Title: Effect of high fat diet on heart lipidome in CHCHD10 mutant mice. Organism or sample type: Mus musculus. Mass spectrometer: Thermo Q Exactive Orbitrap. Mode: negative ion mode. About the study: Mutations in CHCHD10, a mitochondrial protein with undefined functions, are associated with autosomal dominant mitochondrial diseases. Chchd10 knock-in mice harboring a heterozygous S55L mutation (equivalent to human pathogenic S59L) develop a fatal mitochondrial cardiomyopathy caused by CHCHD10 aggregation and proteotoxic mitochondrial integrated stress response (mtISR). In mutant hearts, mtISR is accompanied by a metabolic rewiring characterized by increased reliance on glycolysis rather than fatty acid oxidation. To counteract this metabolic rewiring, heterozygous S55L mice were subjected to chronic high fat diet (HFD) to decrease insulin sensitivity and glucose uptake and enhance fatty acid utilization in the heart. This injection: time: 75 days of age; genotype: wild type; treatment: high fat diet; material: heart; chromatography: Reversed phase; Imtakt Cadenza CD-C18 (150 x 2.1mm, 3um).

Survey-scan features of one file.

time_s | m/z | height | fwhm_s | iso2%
9 | 249.9787 | 5.6e5 | 5 | -
109 | 606.0761 | 1.7e6 | 7 | 5
111 | 333.0600 | 6.4e5 | 5 | -
111 | 485.1029 | 6.0e5 | 5 | 15
111 | 303.0333 | 5.7e5 | 6 | -
112 | 347.0405 | 5.5e6 | 10 | 2
112 | 245.0435 | 2.6e6 | 5 | -
112 | 330.0474 | 2.5e6 | 8 | 2
112 | 346.0564 | 2.1e6 | 12 | 2
112 | 325.1082 | 8.4e5 | 8 | -
112 | 337.0785 | 5.6e5 | 5 | -
115 | 213.0497 | 8.4e5 | 7 | -
115 | 309.1133 | 7.2e5 | 8 | -
117 | 292.0590 | 1.6e6 | 7 | 10
117 | 286.0608 | 6.4e5 | 11 | -
118 | 308.0329 | 7.9e5 | 8 | -
118 | 259.9825 | 6.0e5 | 6 | -
118 | 298.1144 | 5.9e5 | 7 | -
118 | 325.1257 | 5.8e5 | 6 | -
119 | 286.9783 | 1.1e7 | 6 | 12
119 | 271.0043 | 8.8e6 | 7 | 9
119 | 215.0331 | 3.6e6 | 8 | 39
119 | 433.9749 | 1.8e6 | 6 | -
119 | 304.0712 | 1.2e6 | 7 | 16
119 | 596.9465 | 1.1e6 | 6 | -
119 | 449.9493 | 1.0e6 | 6 | 22
119 | 309.0168 | 1.0e6 | 6 | -
119 | 293.0333 | 1.0e6 | 7 | -
119 | 558.9899 | 9.6e5 | 6 | 20
119 | 277.0591 | 9.1e5 | 8 | -
119 | 293.0428 | 8.6e5 | 7 | -
119 | 507.9077 | 8.5e5 | 6 | -
119 | 207.9689 | 8.1e5 | 7 | -
119 | 418.0013 | 8.0e5 | 6 | -
119 | 537.0079 | 7.6e5 | 6 | 24
119 | 325.0324 | 6.9e5 | 7 | -
119 | 472.0550 | 6.6e5 | 7 | -
119 | 580.9722 | 6.3e5 | 5 | -
119 | 258.0752 | 6.3e5 | 8 | -
119 | 330.9988 | 5.7e5 | 7 | -
119 | 523.8819 | 5.6e5 | 5 | -
119 | 275.9565 | 5.6e5 | 6 | -
120 | 267.0737 | 3.8e7 | 8 | 1
120 | 392.0887 | 4.6e6 | 7 | 4
120 | 381.0667 | 3.9e6 | 6 | -
120 | 249.0223 | 3.2e6 | 7 | 10
120 | 303.0505 | 2.3e6 | 7 | 38
120 | 430.0444 | 2.0e6 | 7 | 12
120 | 293.0495 | 1.4e6 | 6 | -
120 | 335.0614 | 1.4e6 | 8 | -
120 | 414.0706 | 1.2e6 | 7 | -
120 | 574.9639 | 8.5e5 | 6 | 39
120 | 341.0064 | 6.8e5 | 7 | -
120 | 259.9404 | 6.0e5 | 7 | -
120 | 612.9204 | 5.9e5 | 6 | -
120 | 282.0847 | 5.5e5 | 8 | -
121 | 368.0771 | 6.1e6 | 7 | 3
121 | 357.0555 | 5.2e6 | 7 | -
121 | 279.0392 | 3.7e6 | 8 | 35
121 | 243.0624 | 1.9e6 | 8 | -
121 | 351.0353 | 1.2e6 | 8 | -
121 | 302.0665 | 6.3e5 | 8 | -
121 | 380.0827 | 5.9e5 | 6 | -
121 | 289.0681 | 5.8e5 | 8 | -
122 | 514.2848 | 1.8e6 | 8 | -
124 | 226.9967 | 6.0e5 | 7 | 32
125 | 333.0944 | 1.1e6 | 5 | -
125 | 269.0882 | 7.8e5 | 8 | -
126 | 218.1036 | 2.8e6 | 8 | -
127 | 277.0740 | 1.8e6 | 8 | 4
134 | 514.2855 | 1.9e6 | 8 | 3
144 | 369.2291 | 7.2e5 | 12 | 3
198 | 374.2455 | 4.5e6 | 10 | 3
198 | 420.2513 | 2.6e6 | 10 | 4
198 | 437.2413 | 1.4e6 | 10 | 4
198 | 410.2223 | 9.1e5 | 7 | 33
236 | 297.1537 | 9.4e5 | 18 | 5
237 | 265.1486 | 6.9e5 | 9 | 4
255 | 643.2908 | 6.5e5 | 9 | 8
258 | 568.2695 | 1.3e6 | 10 | 6
266 | 619.2899 | 1.5e7 | 10 | 8
266 | 687.2776 | 5.6e5 | 10 | 8
271 | 311.1692 | 3.3e6 | 13 | 4
274 | 595.2902 | 1.5e6 | 9 | 7
299 | 507.2729 | 2.3e6 | 7 | 5
300 | 552.3097 | 1.1e6 | 8 | 9
302 | 612.3311 | 4.8e7 | 8 | 7
302 | 680.3186 | 2.3e6 | 9 | 9
302 | 629.3211 | 1.3e6 | 9 | 7
302 | 664.3029 | 1.3e6 | 9 | 8
302 | 1179.6638 | 1.2e6 | 7 | 28
302 | 621.3048 | 9.6e5 | 7 | 7
302 | 602.3028 | 7.7e5 | 9 | 31
310 | 325.1844 | 4.1e6 | 15 | 2
312 | 295.2278 | 6.4e5 | 12 | -
313 | 588.3310 | 2.9e7 | 8 | 7
313 | 507.2728 | 3.0e6 | 7 | 4
313 | 656.3186 | 1.1e6 | 9 | -
313 | 1091.6111 | 8.7e5 | 7 | 22
314 | 524.2783 | 6.4e7 | 7 | 6
